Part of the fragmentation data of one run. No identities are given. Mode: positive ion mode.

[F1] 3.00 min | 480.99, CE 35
437.97 29
439.22 19
440.00 100
440.99 17
455.40 5
456.64 4
457.56 16

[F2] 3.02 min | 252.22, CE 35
173.06 1
174.72 3
175.47 1
207.06 100
208.09 10
233.08 2
234.96 2

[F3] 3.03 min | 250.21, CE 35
101.03 6
114.97 32
116.05 3
117.07 13
133.04 2
134.94 1
172.96 100
173.98 10
175.04 7
191.03 1
230.95 6

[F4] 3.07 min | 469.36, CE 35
177.10 4
233.27 17
235.20 100
236.99 20
240.04 3
266.51 3
267.35 5
295.27 6
297.07 39
329.24 4
368.77 4
372.45 4
387.17 4
399.14 3
422.07 7
422.93 10
423.92 11
425.18 21
427.02 21
427.86 30
428.87 25
429.50 7
433.93 3
441.76 10
445.77 17
449.90 15
450.91 8
451.75 7

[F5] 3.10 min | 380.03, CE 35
130.25 1
309.99 29
310.99 45
311.98 100
313.01 13

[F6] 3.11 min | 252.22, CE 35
151.19 1
173.26 2
174.15 2
175.17 2
207.10 100
208.19 10

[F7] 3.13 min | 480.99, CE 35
437.96 25
439.20 19
440.02 100
441.11 18
455.49 4
456.65 4
457.47 17
458.63 2

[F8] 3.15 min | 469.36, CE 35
233.37 19
235.24 100
237.08 35
295.14 4
297.23 51
311.28 3
315.50 4
369.23 6
396.87 4
412.03 6
412.63 5
421.80 6
423.12 11
423.99 11
425.03 28
426.58 17
427.78 22
428.88 18
429.69 7
432.96 3
444.76 4
445.68 4
448.82 4
449.91 9
451.01 8
452.20 10
453.08 5
459.69 4

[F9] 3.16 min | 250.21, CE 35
101.06 5
114.99 33
115.94 2
117.02 10
133.09 2
172.98 100
174.03 11
174.99 7
230.92 5

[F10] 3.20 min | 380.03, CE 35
130.23 1
309.95 19
311.01 42
311.97 100
312.96 10

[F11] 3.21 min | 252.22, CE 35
173.09 1
174.12 1
175.03 3
195.13 1
207.08 100
208.21 10
233.17 1

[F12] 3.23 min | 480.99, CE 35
438.05 15
439.17 19
439.99 100
440.95 18
455.50 3
456.72 4
457.60 16
458.66 2

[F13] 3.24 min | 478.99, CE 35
437.94 100
438.92 18
454.81 3
455.59 13
456.64 2

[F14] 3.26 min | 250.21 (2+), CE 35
101.10 6
114.96 32
116.32 3
117.07 9
133.08 1
173.03 100
174.05 11
174.99 7
190.97 1
231.02 4

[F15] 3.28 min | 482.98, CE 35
439.95 100
440.90 33
441.92 93
442.97 16
456.98 4
457.65 11
458.71 5
459.54 14
460.59 1

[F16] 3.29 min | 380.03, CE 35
309.96 32
310.94 42
311.90 100
312.92 10

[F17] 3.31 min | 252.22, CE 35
117.08 1
173.15 2
174.11 2
175.01 4
195.20 1
207.10 100
208.02 10

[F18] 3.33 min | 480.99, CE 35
437.98 18
439.21 20
439.99 100
441.07 16
455.55 2
456.86 5
457.57 11
458.54 3

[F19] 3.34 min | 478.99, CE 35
437.94 100
439.03 17
454.90 2
455.58 13
456.47 2

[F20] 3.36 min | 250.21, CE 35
101.04 4
115.00 29
116.01 2
117.05 11
133.00 1
173.05 100
174.06 10
174.97 7
191.28 1
231.01 5

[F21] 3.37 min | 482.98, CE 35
439.93 100
441.01 39
441.91 97
442.97 18
456.89 3
457.62 13
458.74 6
459.62 13
460.58 3

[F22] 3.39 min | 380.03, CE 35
309.94 24
310.93 44
311.92 100
312.91 13

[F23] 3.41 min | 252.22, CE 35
174.25 1
175.18 3
195.25 1
207.06 100
208.17 8
211.10 1
232.95 1
235.12 1

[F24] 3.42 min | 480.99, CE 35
437.95 20
439.05 17
439.95 100
440.94 18
455.52 4
456.83 5
457.58 13
458.62 3

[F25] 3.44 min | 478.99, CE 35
437.92 100
438.93 17
454.88 2
455.53 13
456.50 2

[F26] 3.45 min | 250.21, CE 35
101.05 6
114.96 33
116.28 4
117.06 9
132.89 1
135.23 1
172.97 100
174.04 11
175.00 9
176.10 1
190.99 1
193.09 1
230.92 5

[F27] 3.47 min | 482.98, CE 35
440.01 100
440.98 35
441.93 97
443.01 17
456.42 1
457.52 15
458.56 3
459.45 16
460.63 2

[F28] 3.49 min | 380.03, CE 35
310.01 22
311.03 43
312.00 100
313.03 13

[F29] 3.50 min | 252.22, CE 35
173.12 1
175.00 2
195.03 1
207.05 100
208.09 10

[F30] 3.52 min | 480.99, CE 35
438.00 8
439.04 14
440.02 100
441.06 16
455.42 1
456.85 6
457.58 11
458.63 2

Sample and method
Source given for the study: Lotus japonicus
Mass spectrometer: LTQ-FT (Thermo Fisher Scientific)
Run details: ecotype: B-129; organism: Lotus japonicus; tissue: stem
Data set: Metabolic profiling of flavonoids in Lotus japonicus
